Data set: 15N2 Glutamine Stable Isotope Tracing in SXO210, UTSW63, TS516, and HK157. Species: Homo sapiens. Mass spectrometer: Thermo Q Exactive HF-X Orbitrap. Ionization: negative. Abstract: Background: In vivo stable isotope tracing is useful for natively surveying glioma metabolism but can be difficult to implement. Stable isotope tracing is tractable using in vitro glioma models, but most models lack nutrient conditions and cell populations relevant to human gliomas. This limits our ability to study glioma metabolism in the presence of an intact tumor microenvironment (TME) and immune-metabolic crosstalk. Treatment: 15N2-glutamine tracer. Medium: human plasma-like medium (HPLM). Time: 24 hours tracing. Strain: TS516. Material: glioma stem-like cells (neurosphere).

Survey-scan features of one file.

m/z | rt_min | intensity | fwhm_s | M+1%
401.006 | 8.95 | 1.6e5 | 8 | -
382.550 | 8.95 | 8.0e4 | 18 | -
314.939 | 8.95 | 7.4e4 | 12 | -
325.045 | 8.95 | 5.8e4 | 10 | -
260.089 | 8.95 | 5.7e4 | 9 | -
382.995 | 8.95 | 5.5e4 | 6 | -
299.008 | 8.95 | 4.8e4 | 9 | -
374.978 | 8.97 | 2.2e5 | 8 | -
613.140 | 8.97 | 2.2e5 | 10 | 23
376.975 | 8.97 | 1.2e5 | 8 | -
390.952 | 8.97 | 9.2e4 | 10 | -
233.078 | 8.97 | 8.6e4 | 7 | -
378.974 | 8.97 | 7.7e4 | 8 | -
392.950 | 8.97 | 6.5e4 | 8 | -
483.009 | 8.97 | 6.0e4 | 6 | -
394.948 | 8.97 | 4.8e4 | 6 | -
221.121 | 8.97 | 4.2e4 | 6 | -
563.068 | 8.97 | 4.1e4 | 9 | -
291.083 | 8.98 | 6.6e5 | 7 | 8
628.056 | 8.98 | 5.1e5 | 12 | 21
203.067 | 8.98 | 3.3e5 | 7 | -
644.030 | 8.98 | 2.8e5 | 9 | 25
159.030 | 8.98 | 1.9e5 | 7 | -
146.046 | 8.98 | 1.5e5 | 30 | -
666.012 | 8.98 | 1.2e5 | 10 | -
650.038 | 8.98 | 1.2e5 | 10 | -
311.168 | 8.98 | 1.1e5 | 36 | -
308.072 | 8.98 | 6.7e4 | 12 | -
215.067 | 8.98 | 4.0e4 | 36 | -
173.056 | 8.98 | 3.8e4 | 20 | -
323.037 | 9.00 | 5.5e4 | 12 | -
299.965 | 9.00 | 5.2e4 | 36 | -
748.016 | 9.00 | 3.6e4 | 10 | -
190.035 | 9.00 | 3.6e4 | 22 | -
171.066 | 9.00 | 3.6e4 | 148 | -
116.071 | 9.00 | 3.5e4 | 35 | -
407.902 | 9.00 | 3.4e4 | 15 | -
336.898 | 9.02 | 1.9e5 | 19 | 23
193.035 | 9.02 | 1.4e5 | 9 | -
210.931 | 9.04 | 3.4e5 | 33 | -
